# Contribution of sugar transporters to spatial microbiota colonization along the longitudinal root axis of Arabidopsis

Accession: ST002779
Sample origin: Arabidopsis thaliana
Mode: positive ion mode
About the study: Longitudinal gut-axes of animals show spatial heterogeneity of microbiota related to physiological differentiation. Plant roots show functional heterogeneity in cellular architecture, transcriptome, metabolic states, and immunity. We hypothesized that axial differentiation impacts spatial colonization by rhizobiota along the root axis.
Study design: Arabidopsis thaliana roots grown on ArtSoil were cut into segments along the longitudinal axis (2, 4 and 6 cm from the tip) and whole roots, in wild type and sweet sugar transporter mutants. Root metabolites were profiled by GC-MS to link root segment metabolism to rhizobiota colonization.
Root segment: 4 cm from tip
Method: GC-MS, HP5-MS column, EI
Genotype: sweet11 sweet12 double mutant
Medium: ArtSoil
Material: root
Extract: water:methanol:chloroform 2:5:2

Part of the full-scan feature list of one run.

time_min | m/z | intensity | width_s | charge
21.95 | 161.0 | 3.3e3 | 2 | -
21.95 | 116.0 | 3.0e3 | 4 | -
21.95 | 241.0 | 2.8e3 | 2 | -
21.95 | 345.1 | 2.7e3 | 1 | -
21.95 | 257.0 | 2.6e3 | 2 | -
21.95 | 233.1 | 2.5e3 | 2 | -
21.95 | 145.0 | 2.1e3 | 2 | -
21.95 | 162.0 | 2.0e3 | 2 | -
21.95 | 156.0 | 1.9e3 | 8 | -
21.95 | 158.9 | 1.9e3 | 2 | -
21.95 | 291.1 | 1.9e3 | 2 | -
21.95 | 317.1 | 1.8e3 | 2 | -
21.95 | 181.0 | 1.8e3 | 2 | -
21.95 | 141.0 | 1.6e3 | 5 | -
21.95 | 301.0 | 1.5e3 | 2 | -
21.95 | 139.0 | 1.5e3 | 3 | -
21.95 | 201.0 | 1.5e3 | 3 | -
21.95 | 289.1 | 1.4e3 | 2 | -
21.95 | 173.0 | 1.3e3 | 2 | -
21.99 | 230.1 | 5.5e3 | 2 | -
21.99 | 265.0 | 4.8e3 | 2 | -
21.99 | 319.1 | 4.7e3 | 2 | -
21.99 | 293.1 | 3.1e3 | 2 | -
21.99 | 67.0 | 2.1e3 | 39 | -
21.99 | 345.1 | 1.4e3 | 2 | -
21.99 | 305.1 | 6.2e3 | 2 | 1
21.99 | 433.2 | 5.3e3 | 2 | 1
21.99 | 318.1 | 5.1e3 | 2 | -
21.99 | 266.0 | 1.5e3 | 3 | -
21.99 | 523.3 | 1.4e3 | 2 | 1
22.00 | 344.1 | 1.6e3 | 3 | -
22.06 | 206.0 | 1.4e3 | 3 | -
22.11 | 126.0 | 2.9e3 | 200 | -
22.14 | 243.1 | 4.2e3 | 2 | 1
22.14 | 232.0 | 1.9e3 | 3 | -
22.14 | 245.1 | 1.8e3 | 2 | -
22.14 | 319.1 | 1.8e3 | 2 | -
22.14 | 157.0 | 1.7e3 | 4 | -
22.14 | 160.9 | 1.5e3 | 4 | -
22.14 | 220.1 | 1.3e3 | 4 | -
22.14 | 229.0 | 1.3e3 | 2 | -
22.14 | 323.0 | 1.3e3 | 2 | -
22.15 | 361.1 | 1.1e4 | 2 | 1
22.15 | 271.1 | 4.0e3 | 2 | 1
22.15 | 450.2 | 3.7e3 | 2 | -
22.15 | 206.1 | 2.3e3 | 2 | -
22.15 | 451.1 | 1.9e3 | 2 | -
22.15 | 475.0 | 1.5e3 | 2 | -
22.15 | 233.0 | 1.3e3 | 2 | -
22.15 | 267.0 | 9.2e3 | 2 | 1
22.15 | 415.0 | 5.5e3 | 2 | 1
22.15 | 205.0 | 5.2e3 | 2 | -
22.15 | 401.0 | 4.9e3 | 2 | -
22.15 | 339.1 | 4.0e3 | 2 | 1
22.15 | 297.0 | 4.0e3 | 2 | 1
22.15 | 219.0 | 3.8e3 | 3 | -
22.15 | 325.0 | 3.7e3 | 2 | -
22.15 | 279.0 | 3.0e3 | 2 | -
22.15 | 266.0 | 2.1e3 | 3 | -
22.15 | 143.0 | 1.9e3 | 6 | -
22.15 | 503.1 | 1.2e4 | 2 | 1
22.15 | 369.1 | 9.5e3 | 2 | 1
22.15 | 327.0 | 7.5e3 | 3 | 1
22.15 | 296.1 | 6.2e3 | 2 | -
22.15 | 265.0 | 4.9e3 | 3 | -
22.15 | 505.1 | 4.6e3 | 2 | 1
22.15 | 402.0 | 2.5e3 | 2 | -
22.15 | 399.0 | 2.5e3 | 2 | 1
22.15 | 235.0 | 1.8e3 | 2 | -
22.15 | 417.0 | 1.7e3 | 2 | 1
22.15 | 280.1 | 1.6e3 | 2 | -
22.15 | 344.0 | 1.5e3 | 3 | -
22.15 | 577.1 | 1.4e3 | 2 | 1
22.15 | 413.0 | 1.4e3 | 2 | 1
22.15 | 353.0 | 1.3e3 | 2 | -
22.16 | 145.0 | 2.5e3 | 2 | -
22.16 | 403.0 | 2.1e3 | 3 | -
22.16 | 87.0 | 1.8e3 | 49 | -
22.16 | 489.0 | 1.4e3 | 2 | -
22.16 | 67.0 | 2.4e3 | 18 | -
22.16 | 460.9 | 1.6e3 | 2 | -
22.18 | 315.1 | 5.1e3 | 2 | 1
22.18 | 230.0 | 2.7e3 | 2 | -
22.18 | 258.0 | 1.9e3 | 2 | -
22.18 | 211.0 | 1.5e3 | 8 | -
22.18 | 236.0 | 1.2e3 | 4 | -
22.19 | 169.0 | 4.6e3 | 2 | -
22.19 | 299.0 | 2.3e3 | 6 | -
22.19 | 231.1 | 1.6e3 | 5 | -
22.19 | 206.1 | 1.4e3 | 3 | -
22.19 | 382.1 | 1.4e3 | 1 | -
22.20 | 125.0 | 1.9e3 | 55 | -
22.32 | 467.4 | 1.6e3 | 2 | -
22.39 | 183.1 | 1.3e3 | 3 | -
22.40 | 315.1 | 2.6e3 | 2 | -
22.53 | 455.3 | 1.6e3 | 2 | -
22.64 | 403.0 | 1.3e3 | 34 | -
22.67 | 190.0 | 1.6e3 | 2 | -
22.67 | 119.0 | 6.5e3 | 2 | -
22.68 | 134.0 | 4.3e3 | 2 | -
22.68 | 120.0 | 1.3e3 | 3 | -
22.74 | 157.0 | 1.5e3 | 5 | -
22.74 | 229.0 | 1.6e3 | 2 | -
22.74 | 319.1 | 1.5e3 | 3 | -
22.74 | 272.0 | 1.3e3 | 2 | -
22.75 | 264.0 | 4.6e3 | 2 | -
22.75 | 450.2 | 1.6e3 | 3 | -
22.75 | 361.2 | 1.0e4 | 2 | 1
22.75 | 169.0 | 3.8e3 | 2 | -
22.75 | 243.1 | 3.3e3 | 2 | 1
22.75 | 271.0 | 2.8e3 | 2 | -
22.75 | 305.1 | 1.9e3 | 3 | 1
22.75 | 245.0 | 1.5e3 | 2 | -
22.75 | 234.0 | 1.5e3 | 2 | -
22.87 | 284.0 | 1.5e3 | 4 | -
22.87 | 145.0 | 2.1e3 | 4 | -
22.87 | 296.1 | 3.5e3 | 2 | -
22.87 | 297.0 | 2.9e3 | 2 | -
22.87 | 324.9 | 2.7e3 | 3 | -
22.88 | 341.0 | 1.1e4 | 3 | 1
22.88 | 295.1 | 1.0e4 | 2 | -
22.88 | 282.0 | 1.0e4 | 3 | -
22.88 | 415.0 | 3.4e3 | 3 | -
22.88 | 505.2 | 3.1e3 | 2 | 1
22.88 | 279.0 | 2.3e3 | 2 | -
22.88 | 402.9 | 1.8e3 | 3 | -
22.88 | 503.1 | 7.8e3 | 2 | -
22.88 | 283.0 | 6.9e3 | 3 | -
22.88 | 431.1 | 6.9e3 | 2 | 1
22.88 | 267.0 | 6.5e3 | 3 | -
22.88 | 369.1 | 5.6e3 | 2 | 1
22.88 | 504.1 | 4.3e3 | 2 | -
22.88 | 401.0 | 3.1e3 | 2 | 1
22.88 | 206.1 | 1.8e3 | 3 | -
22.88 | 339.0 | 1.6e3 | 3 | -
22.88 | 399.0 | 1.3e3 | 3 | -
22.88 | 416.0 | 1.7e3 | 3 | -
22.97 | 125.0 | 1.6e3 | 19 | -
23.04 | 487.1 | 1.4e3 | 5 | 1
23.05 | 299.1 | 2.8e3 | 2 | 1
23.20 | 297.1 | 7.5e3 | 2 | 1
23.21 | 232.0 | 3.0e3 | 2 | -
23.31 | 120.0 | 2.5e3 | 3 | -
23.32 | 81.0 | 5.2e3 | 3 | -
23.32 | 255.1 | 4.7e3 | 3 | 1
23.32 | 203.1 | 2.4e3 | 3 | -
23.32 | 185.0 | 1.3e3 | 3 | -
23.32 | 95.1 | 6.3e3 | 3 | -
23.32 | 121.1 | 5.3e3 | 3 | -
23.32 | 107.1 | 4.5e3 | 3 | -
23.32 | 342.2 | 4.3e3 | 3 | -
23.32 | 163.0 | 4.1e3 | 3 | -
23.32 | 109.1 | 4.0e3 | 3 | -
23.32 | 161.0 | 3.7e3 | 3 | -
23.32 | 159.0 | 3.6e3 | 3 | -
23.32 | 123.1 | 2.6e3 | 4 | -
23.32 | 261.2 | 2.6e3 | 2 | -
23.32 | 157.0 | 2.2e3 | 4 | -
23.32 | 158.0 | 1.8e3 | 3 | -
23.32 | 201.1 | 1.4e3 | 3 | -
23.32 | 382.4 | 1.2e4 | 2 | 1
23.32 | 367.3 | 5.5e3 | 2 | 1
23.32 | 105.0 | 4.7e3 | 3 | -
23.32 | 93.0 | 3.4e3 | 3 | -
23.32 | 143.0 | 3.2e3 | 3 | -
23.32 | 160.1 | 2.5e3 | 2 | -
23.32 | 189.0 | 2.4e3 | 3 | -
23.32 | 173.1 | 2.4e3 | 2 | -
23.32 | 215.1 | 1.9e3 | 3 | -
23.32 | 108.0 | 1.7e3 | 3 | -
23.32 | 233.1 | 1.5e3 | 3 | -
23.32 | 118.0 | 1.3e3 | 4 | -
23.32 | 229.1 | 1.3e3 | 3 | -
23.32 | 181.0 | 1.3e3 | 8 | -
23.33 | 145.1 | 5.3e3 | 2 | -
23.33 | 472.4 | 5.1e3 | 2 | 1
23.33 | 130.0 | 3.2e3 | 3 | -
23.33 | 213.1 | 2.7e3 | 2 | -
23.33 | 155.0 | 1.8e3 | 3 | -
23.33 | 457.4 | 1.8e3 | 2 | 1
23.33 | 162.0 | 1.5e3 | 2 | -
23.33 | 199.1 | 1.5e3 | 2 | -
23.33 | 259.1 | 1.3e3 | 3 | -
23.33 | 122.0 | 1.4e3 | 4 | -
23.41 | 239.1 | 2.4e3 | 4 | -
23.51 | 137.1 | 2.9e3 | 3 | -
23.51 | 108.0 | 1.8e3 | 3 | -
23.52 | 213.1 | 5.4e3 | 2 | -
23.52 | 139.1 | 5.2e3 | 2 | -
23.52 | 93.0 | 5.1e3 | 3 | -
23.52 | 215.1 | 4.6e3 | 2 | -
23.52 | 130.0 | 4.2e3 | 3 | -
23.52 | 211.1 | 3.1e3 | 3 | -
23.52 | 239.1 | 2.9e3 | 4 | -
23.52 | 106.0 | 2.3e3 | 5 | -
23.52 | 201.1 | 2.2e3 | 2 | -
23.52 | 160.1 | 2.2e3 | 2 | -
23.52 | 240.1 | 1.8e3 | 2 | -
23.52 | 110.0 | 1.7e3 | 3 | -
23.52 | 214.1 | 1.7e3 | 2 | -
23.52 | 94.0 | 1.5e3 | 3 | -
23.52 | 296.2 | 1.3e3 | 3 | -
23.52 | 81.1 | 1.1e4 | 2 | -
23.52 | 119.1 | 8.1e3 | 3 | -
23.52 | 97.1 | 7.7e3 | 3 | -
23.52 | 107.1 | 6.1e3 | 3 | -
23.52 | 67.0 | 5.3e3 | 3 | -
23.52 | 121.1 | 5.1e3 | 2 | -
23.52 | 351.3 | 5.0e3 | 2 | 1
23.52 | 161.1 | 4.7e3 | 3 | -
23.52 | 143.0 | 4.7e3 | 2 | -
23.52 | 173.1 | 3.7e3 | 3 | -
23.52 | 354.3 | 3.2e3 | 2 | -
23.52 | 189.1 | 3.0e3 | 3 | -
23.52 | 158.0 | 2.9e3 | 3 | -
23.52 | 199.1 | 2.7e3 | 2 | -
23.52 | 197.0 | 2.7e3 | 4 | -
23.52 | 175.0 | 2.5e3 | 4 | -
23.52 | 227.1 | 2.2e3 | 2 | -
23.52 | 228.1 | 2.2e3 | 2 | -
23.52 | 241.1 | 2.1e3 | 2 | -
23.52 | 469.4 | 2.1e3 | 2 | -
23.52 | 345.2 | 1.5e3 | 3 | -
23.52 | 216.1 | 1.5e3 | 2 | -
23.52 | 122.0 | 1.5e3 | 3 | -
23.52 | 178.0 | 1.4e3 | 3 | -
23.52 | 309.2 | 1.3e3 | 2 | -
23.52 | 159.1 | 8.4e3 | 2 | -
23.52 | 145.1 | 7.2e3 | 2 | -
23.52 | 105.0 | 6.2e3 | 3 | -
23.52 | 91.0 | 5.5e3 | 3 | -
23.52 | 109.1 | 5.3e3 | 3 | -
23.52 | 343.1 | 5.1e3 | 3 | -
23.52 | 379.3 | 4.9e3 | 2 | 1
23.52 | 254.0 | 4.1e3 | 4 | -
23.52 | 123.1 | 3.4e3 | 3 | -
23.52 | 120.0 | 2.9e3 | 2 | -
23.52 | 187.1 | 2.8e3 | 2 | -
23.52 | 155.0 | 2.8e3 | 3 | -
23.52 | 185.1 | 2.5e3 | 2 | -
23.52 | 344.1 | 2.5e3 | 2 | -
23.52 | 132.0 | 2.5e3 | 4 | -
23.52 | 171.0 | 2.4e3 | 2 | -
23.52 | 82.0 | 2.3e3 | 6 | -
23.52 | 156.0 | 2.3e3 | 19 | -
23.52 | 243.1 | 2.2e3 | 3 | -
23.52 | 141.0 | 2.0e3 | 3 | -
23.52 | 284.1 | 1.9e3 | 2 | -
23.52 | 295.1 | 1.8e3 | 2 | -
23.52 | 118.1 | 1.7e3 | 3 | -
23.52 | 229.1 | 1.7e3 | 3 | -
23.52 | 92.0 | 1.6e3 | 2 | -
23.52 | 144.0 | 1.6e3 | 2 | -
23.52 | 330.1 | 1.6e3 | 2 | -
23.52 | 162.0 | 1.3e3 | 3 | -
23.52 | 273.1 | 1.3e3 | 2 | -
23.52 | 355.3 | 7.0e3 | 3 | 1
23.52 | 95.1 | 6.9e3 | 3 | -
23.52 | 157.0 | 3.7e3 | 3 | -
23.52 | 271.1 | 3.0e3 | 2 | 1
23.52 | 169.0 | 2.6e3 | 3 | -
23.52 | 372.3 | 2.4e3 | 2 | 1
23.52 | 172.0 | 1.3e3 | 3 | -
23.53 | 183.0 | 1.6e3 | 4 | -
23.53 | 225.0 | 1.4e3 | 3 | -
23.53 | 231.1 | 1.3e3 | 2 | -
23.62 | 62.9 | 1.3e3 | 24 | -
23.67 | 305.1 | 1.5e3 | 3 | -
23.67 | 393.2 | 8.2e3 | 2 | 1
23.67 | 450.2 | 5.5e3 | 2 | 1
23.67 | 361.1 | 4.9e3 | 2 | -
23.67 | 321.1 | 4.8e3 | 2 | 1
23.67 | 169.0 | 2.9e3 | 3 | -
23.67 | 243.1 | 2.5e3 | 3 | -
23.67 | 271.0 | 2.2e3 | 2 | -
23.67 | 362.1 | 2.0e3 | 3 | -
23.68 | 232.1 | 3.3e3 | 3 | -
23.68 | 233.1 | 1.4e3 | 3 | -
23.68 | 320.1 | 1.3e3 | 2 | -
23.68 | 231.0 | 1.3e3 | 2 | -
23.69 | 400.9 | 2.5e3 | 3 | -
23.69 | 339.0 | 1.5e3 | 2 | -
23.70 | 295.1 | 7.5e3 | 3 | -
23.70 | 415.0 | 2.5e3 | 3 | -
23.70 | 370.1 | 2.0e3 | 2 | -
23.70 | 297.0 | 2.3e3 | 3 | 1
23.70 | 505.1 | 2.1e3 | 3 | -
23.70 | 416.0 | 1.5e3 | 2 | -
23.70 | 341.0 | 8.1e3 | 4 | -
23.70 | 296.0 | 2.6e3 | 3 | -
23.70 | 398.9 | 1.4e3 | 2 | -
23.71 | 503.1 | 5.6e3 | 3 | 1
23.71 | 369.1 | 4.2e3 | 3 | -
23.71 | 279.0 | 1.6e3 | 2 | -
23.71 | 403.0 | 1.5e3 | 6 | -
23.91 | 346.0 | 2.3e3 | 24 | -
23.91 | 128.0 | 2.9e3 | 3 | -
23.91 | 153.1 | 2.7e3 | 3 | -
23.91 | 72.1 | 2.4e3 | 3 | -
23.91 | 222.1 | 2.0e3 | 2 | -
23.92 | 146.1 | 1.2e4 | 2 | -
23.92 | 96.0 | 8.1e3 | 141 | -
23.92 | 245.2 | 6.7e3 | 2 | -
23.92 | 174.1 | 6.4e3 | 2 | -
23.92 | 115.0 | 5.5e3 | 3 | -
23.92 | 118.0 | 5.3e3 | 2 | -
23.92 | 179.1 | 4.7e3 | 3 | -
23.92 | 92.0 | 4.0e3 | 2 | -
23.92 | 142.1 | 3.4e3 | 2 | -
23.92 | 182.1 | 3.4e3 | 2 | -
23.92 | 202.1 | 2.6e3 | 2 | -
23.92 | 104.0 | 2.2e3 | 3 | -
23.92 | 232.1 | 2.1e3 | 3 | -
23.92 | 138.1 | 2.0e3 | 3 | -
23.92 | 246.1 | 2.0e3 | 2 | -
23.92 | 206.1 | 1.8e3 | 2 | -
23.92 | 170.1 | 1.7e3 | 2 | -
23.92 | 242.1 | 1.7e3 | 2 | -
23.92 | 180.1 | 1.6e3 | 3 | -
23.92 | 223.0 | 1.5e3 | 4 | -
23.92 | 344.1 | 1.3e3 | 4 | -
23.92 | 175.1 | 1.2e4 | 2 | -
23.92 | 155.1 | 1.1e4 | 2 | -
23.92 | 117.1 | 1.1e4 | 2 | -
23.92 | 67.1 | 1.1e4 | 3 | -
23.92 | 355.3 | 9.7e3 | 2 | -
23.92 | 329.3 | 9.0e3 | 2 | 1
23.92 | 137.1 | 8.6e3 | 2 | -
23.92 | 134.1 | 8.6e3 | 3 | -
23.92 | 106.1 | 8.3e3 | 2 | -
23.92 | 132.1 | 8.1e3 | 2 | -
23.92 | 162.1 | 7.9e3 | 2 | -
23.92 | 261.2 | 7.3e3 | 2 | 1
23.92 | 144.1 | 7.2e3 | 2 | -
23.92 | 247.2 | 7.2e3 | 2 | -
23.92 | 108.1 | 7.0e3 | 2 | -
23.92 | 151.1 | 6.9e3 | 2 | -
23.92 | 122.1 | 6.7e3 | 2 | -
23.92 | 110.1 | 5.4e3 | 2 | -
23.92 | 136.1 | 5.3e3 | 2 | -
23.92 | 94.1 | 5.3e3 | 2 | -
23.92 | 287.2 | 5.2e3 | 2 | -
23.92 | 274.2 | 5.2e3 | 2 | -
23.92 | 228.1 | 5.0e3 | 2 | -
23.92 | 368.3 | 5.0e3 | 2 | -
23.92 | 156.0 | 4.7e3 | 3 | -
23.92 | 139.1 | 4.3e3 | 2 | -
23.92 | 200.1 | 4.1e3 | 2 | -
23.92 | 233.2 | 4.1e3 | 2 | -
23.92 | 196.1 | 4.0e3 | 2 | -
23.92 | 82.1 | 3.9e3 | 3 | -
23.92 | 181.1 | 3.9e3 | 2 | -
23.92 | 234.2 | 3.7e3 | 2 | -
23.92 | 141.1 | 3.7e3 | 3 | -
23.92 | 176.1 | 3.1e3 | 2 | -
23.92 | 301.2 | 3.1e3 | 2 | -
23.92 | 80.0 | 3.0e3 | 4 | -
23.92 | 345.2 | 2.6e3 | 2 | -
23.92 | 239.1 | 2.4e3 | 3 | -
23.92 | 168.0 | 2.4e3 | 2 | -
23.92 | 248.2 | 2.4e3 | 2 | -
23.92 | 98.1 | 2.3e3 | 3 | -
23.92 | 250.1 | 2.2e3 | 3 | -
23.92 | 84.1 | 2.1e3 | 4 | -
23.92 | 339.2 | 2.0e3 | 2 | -
23.92 | 61.0 | 1.9e3 | 3 | -
23.92 | 284.1 | 1.9e3 | 3 | -
23.92 | 291.1 | 1.8e3 | 2 | -
23.92 | 297.1 | 1.5e3 | 3 | -
23.92 | 166.0 | 1.5e3 | 3 | -
23.92 | 184.1 | 1.5e3 | 2 | -
23.92 | 444.3 | 1.4e3 | 2 | 1
23.92 | 177.1 | 1.2e4 | 3 | -
23.92 | 215.2 | 1.1e4 | 2 | -
23.92 | 189.1 | 1.1e4 | 2 | -
23.92 | 157.1 | 9.8e3 | 2 | -
23.92 | 201.1 | 9.2e3 | 2 | -
23.92 | 303.3 | 8.8e3 | 2 | 1
23.92 | 171.1 | 8.2e3 | 2 | -
23.92 | 259.2 | 7.6e3 | 2 | 1
23.92 | 187.1 | 7.2e3 | 2 | -
23.92 | 125.1 | 7.2e3 | 3 | -
23.92 | 99.1 | 7.1e3 | 2 | 1
23.92 | 158.1 | 7.0e3 | 2 | -
23.92 | 354.3 | 6.3e3 | 2 | -
23.92 | 214.2 | 6.3e3 | 2 | -
23.92 | 229.2 | 5.9e3 | 2 | 1
23.92 | 221.1 | 5.4e3 | 3 | -
23.92 | 169.1 | 5.2e3 | 2 | -
23.92 | 227.2 | 5.1e3 | 2 | -
23.92 | 302.3 | 5.1e3 | 2 | -
23.92 | 273.2 | 4.9e3 | 2 | -
23.92 | 235.2 | 4.6e3 | 2 | -
23.92 | 205.1 | 4.6e3 | 3 | -
23.92 | 288.2 | 4.5e3 | 2 | -
23.92 | 241.1 | 4.4e3 | 2 | -
23.92 | 395.3 | 4.4e3 | 2 | -
23.92 | 172.1 | 4.2e3 | 2 | -
23.92 | 116.0 | 3.9e3 | 3 | -
23.92 | 195.0 | 3.7e3 | 3 | -
